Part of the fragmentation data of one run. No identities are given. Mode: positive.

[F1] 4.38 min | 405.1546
173.0966	104;
199.1122	103;
225.1276	128;
253.1223	133;
267.1376	106;
269.1173	101;
295.1325	148;
299.1286	155;
313.1438	184;
323.1278	147;
323.1646	113;
341.1399	241;
343.1570	102;
359.1502	156;
369.1347	160;
387.0978	108;
387.1458	359;
405.1563	1000

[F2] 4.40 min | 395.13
241.1222	324;
243.1018	318;
257.1177	370;
271.1321	348;
285.1122	389;
285.1485	308;
303.1229	396;
313.1071	342;
313.1435	535;
331.1179	692;
331.1552	497;
341.1393	300;
349.1284	409;
359.1128	401;
359.1506	520;
377.1244	605;
377.1635	608;
395.1325	1000

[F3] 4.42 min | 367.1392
173.0961	280;
187.1124	290;
215.1072	419;
229.1227	371;
243.1016	342;
257.1173	611;
275.1282	557;
285.1123	628;
285.1483	313;
303.1230	799;
303.1595	307;
313.1429	281;
321.1341	544;
331.1186	536;
331.1547	368;
349.1293	782;
349.1675	420;
367.1395	1000

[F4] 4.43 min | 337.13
157.1016	209;
171.1170	204;
199.1121	186;
203.1070	189;
217.1226	240;
227.1076	210;
229.1227	198;
231.1018	210;
231.1379	180;
245.1170	287;
273.1127	350;
273.1489	313;
291.1234	353;
301.1077	209;
301.1439	279;
319.1189	395;
319.1562	404;
337.1282	1000

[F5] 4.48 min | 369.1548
173.0961	331;
203.1070	434;
217.1225	400;
227.1073	345;
231.1020	333;
231.1380	342;
241.1227	355;
245.1172	466;
259.1325	577;
269.1172	405;
287.1277	819;
305.1024	353;
305.1383	887;
315.1226	478;
323.1497	404;
333.1336	864;
351.1455	1000;
369.1516	406

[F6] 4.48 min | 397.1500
199.1122	397;
227.1074	419;
241.1232	454;
259.1328	386;
269.1175	467;
273.1122	506;
287.1277	727;
297.1115	373;
305.1382	473;
315.1224	766;
315.1587	543;
333.1336	1000;
343.1180	483;
351.1451	432;
361.1289	762;
361.1662	425;
379.1363	779;
379.1782	372

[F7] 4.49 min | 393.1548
157.1016	158;
162.0554	257;
213.1279	169;
227.1074	174;
241.1227	228;
255.1377	215;
269.1176	222;
269.1531	162;
283.1331	301;
301.1434	263;
311.1276	384;
315.1237	182;
329.1389	495;
347.1505	283;
357.1344	406;
375.0990	157;
375.1452	680;
393.1554	1000

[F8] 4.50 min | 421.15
241.1228	132;
283.1337	172;
293.1170	133;
297.1121	130;
311.1275	229;
311.1637	153;
329.1389	186;
339.1233	141;
339.1599	206;
343.1194	127;
357.1333	280;
357.1645	192;
375.1448	237;
385.1223	163;
385.1717	180;
403.1335	303;
403.1881	221;
421.1494	1000

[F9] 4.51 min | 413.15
109.0651	442;
215.1074	465;
217.1232	470;
257.1167	481;
271.1328	420;
285.1121	576;
285.1483	590;
303.1229	836;
313.1429	566;
331.1173	948;
331.1545	808;
349.1292	1000;
359.1111	477;
359.1485	452;
377.1183	671;
377.1667	562;
395.1266	649;
395.1812	508

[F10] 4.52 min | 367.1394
171.1170	360;
187.1119	445;
215.1075	457;
229.1223	577;
243.1017	443;
257.1176	708;
261.1127	373;
275.1281	576;
285.1120	588;
285.1483	582;
303.1227	907;
303.1590	548;
321.1343	662;
331.1180	670;
331.1546	510;
349.1290	892;
349.1675	521;
367.1390	1000

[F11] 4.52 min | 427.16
109.0651	405;
119.0859	356;
173.0968	377;
215.1067	385;
255.1384	398;
257.1179	368;
271.1350	429;
281.1180	346;
299.1293	708;
303.1240	431;
317.1411	713;
327.1243	657;
345.1365	927;
349.1277	351;
363.1451	1000;
373.1307	632;
391.1367	882;
409.1493	503

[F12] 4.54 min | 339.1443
145.1015	346;
173.0963	342;
187.1122	478;
189.0910	307;
201.0914	302;
205.1224	306;
215.1072	456;
229.1228	644;
231.1384	325;
233.1168	335;
247.1328	464;
257.1176	666;
275.1279	855;
293.1390	508;
303.1229	706;
303.1591	314;
321.1339	1000;
339.1443	842

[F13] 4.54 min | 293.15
124.0759	49;
136.0759	51;
145.1016	44;
159.1174	48;
160.0760	65;
187.1121	54;
201.0908	44;
205.0983	144;
206.0816	469;
220.0973	242;
223.1085	140;
229.1224	88;
230.1181	74;
247.1360	52;
248.1284	464;
275.1359	109;
276.1229	47;
293.1503	1000

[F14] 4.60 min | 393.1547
197.1328	158;
227.1074	185;
237.1285	163;
241.1225	193;
255.1381	244;
267.1377	178;
269.1173	189;
283.1331	383;
285.1487	179;
287.1279	245;
301.1432	307;
311.1278	371;
329.1390	537;
347.1505	317;
357.1343	385;
375.1446	657;
375.1842	166;
393.1551	1000

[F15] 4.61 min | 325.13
173.0964	602;
187.1123	438;
191.1074	495;
201.0914	512;
215.1073	806;
217.1225	548;
219.1018	582;
233.1171	674;
243.1017	673;
243.1386	444;
261.1125	1000;
261.1490	505;
279.1214	757;
289.1075	722;
289.1435	568;
307.1181	960;
307.1552	564;
325.1273	777

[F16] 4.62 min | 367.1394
215.1074	227;
229.1227	209;
243.1018	176;
257.1176	321;
257.1538	161;
261.1115	162;
275.1282	265;
285.1123	320;
285.1486	293;
303.1229	423;
303.1594	271;
313.1431	162;
321.1339	322;
331.1179	273;
331.1555	242;
349.1296	496;
349.1667	245;
367.1384	1000

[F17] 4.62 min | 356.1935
208.1197	411;
250.1301	1000;
275.1277	40;
303.1223	41;
321.1329	68;
324.1669	621;
339.1447	62;
356.1919	692

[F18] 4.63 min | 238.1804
81.0701	49;
93.0701	66;
95.0857	51;
105.0700	87;
107.0856	131;
119.0857	400;
120.0810	42;
121.1013	56;
133.1014	124;
147.0807	48;
153.0912	36;
159.1172	48;
161.1327	402;
165.0913	52;
175.1482	92;
203.1434	57;
221.1539	63;
238.1804	1000

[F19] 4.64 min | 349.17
187.1118	272;
197.1329	276;
215.1072	357;
229.1221	329;
239.1075	282;
239.1434	277;
243.1377	358;
257.1178	466;
257.1536	381;
285.1128	458;
285.1486	689;
303.1231	473;
303.1595	354;
313.1076	291;
313.1433	506;
331.1188	528;
331.1564	676;
349.1695	1000

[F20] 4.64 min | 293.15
98.0601	168;
112.0758	367;
159.1171	238;
164.0708	271;
178.0864	601;
181.0977	173;
187.1122	187;
190.0867	237;
196.0971	662;
201.1280	167;
202.1228	410;
229.1217	178;
230.1179	180;
232.1335	171;
248.1283	593;
275.1320	224;
276.1230	203;
293.1477	1000

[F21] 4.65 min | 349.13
197.1326	223;
215.1073	222;
225.1276	221;
229.1230	237;
239.1065	213;
239.1430	230;
243.1382	244;
257.1168	301;
257.1538	304;
267.1380	266;
285.1130	360;
285.1487	447;
303.1235	383;
303.1594	365;
313.1436	358;
331.1190	360;
331.1561	498;
349.1280	1000

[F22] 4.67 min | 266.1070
182.0498	1000;
231.0703	70;
248.0966	154;
266.1071	576

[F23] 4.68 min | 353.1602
157.1017	350;
171.1171	365;
173.0961	361;
201.1274	375;
215.1072	421;
229.1226	519;
243.1017	409;
243.1387	545;
261.1124	385;
271.1331	713;
289.1077	578;
289.1436	1000;
307.1176	389;
307.1545	450;
317.1389	816;
335.1125	581;
335.1501	994;
353.1622	778

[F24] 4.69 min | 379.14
199.1123	179;
227.1074	205;
241.1230	286;
243.1385	185;
269.1175	299;
269.1534	207;
271.1334	183;
287.1280	293;
297.1122	215;
297.1481	245;
315.1228	428;
315.1592	359;
333.1339	308;
343.1184	259;
343.1558	304;
361.1295	427;
361.1668	381;
379.1378	1000

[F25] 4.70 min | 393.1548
171.1172	139;
227.1075	145;
241.1227	227;
255.1381	181;
265.1225	152;
269.1176	164;
283.1335	279;
287.1276	209;
301.1434	283;
311.1277	294;
311.1641	138;
329.1391	441;
329.1763	127;
347.1504	311;
357.1342	323;
357.1721	140;
375.1448	546;
393.1548	1000

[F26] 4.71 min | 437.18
227.1064	398;
283.1334	415;
299.1281	444;
309.1481	460;
313.1431	459;
327.1229	553;
327.1547	584;
337.1438	477;
355.1181	467;
355.1549	884;
359.1482	398;
373.1223	589;
373.1682	1000;
383.1528	555;
391.1337	500;
401.1636	790;
419.1320	705;
419.1795	886

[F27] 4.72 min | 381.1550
171.1167	301;
173.0961	294;
211.1119	278;
215.1072	342;
229.1227	463;
243.1382	373;
253.1233	310;
271.1329	564;
275.1281	323;
289.1435	528;
299.1277	669;
303.1227	278;
317.1388	933;
327.1232	304;
335.1496	551;
345.1342	645;
363.1455	1000;
381.1551	826

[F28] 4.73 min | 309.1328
145.1013	198;
157.1018	187;
159.1170	255;
161.0962	173;
171.1173	186;
175.1122	208;
189.0912	174;
189.1275	225;
199.1122	254;
203.1070	357;
217.1226	365;
227.1069	260;
245.1174	606;
263.1283	417;
273.1127	250;
273.1465	183;
291.1240	582;
309.1335	1000

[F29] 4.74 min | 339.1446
145.1014	287;
161.0967	304;
171.1172	314;
173.0966	349;
187.1118	376;
201.1276	291;
215.1071	444;
229.1230	584;
231.1383	328;
233.1173	357;
247.1333	437;
257.1173	559;
275.1281	1000;
293.1388	546;
303.1227	687;
303.1590	329;
321.1344	818;
339.1440	757

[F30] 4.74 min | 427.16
109.0649	389;
119.0856	360;
173.0963	376;
187.1121	392;
257.1174	428;
271.1324	355;
285.1125	401;
299.1277	504;
303.1245	357;
317.1389	676;
327.1226	484;
327.1599	496;
345.1342	1000;
349.1302	376;
363.1451	812;
373.1250	560;
391.1365	748;
409.1461	709

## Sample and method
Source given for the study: environmental samples
Acquired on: Q Exactive
Sample: extract: PPL solid-phase extraction, methanol elution; material: seawater dissolved organic matter; latitude and longitude as deposited: 34.85 N, 121.51 W; method: C18 reverse phase, positive ESI, Q Exactive
Study: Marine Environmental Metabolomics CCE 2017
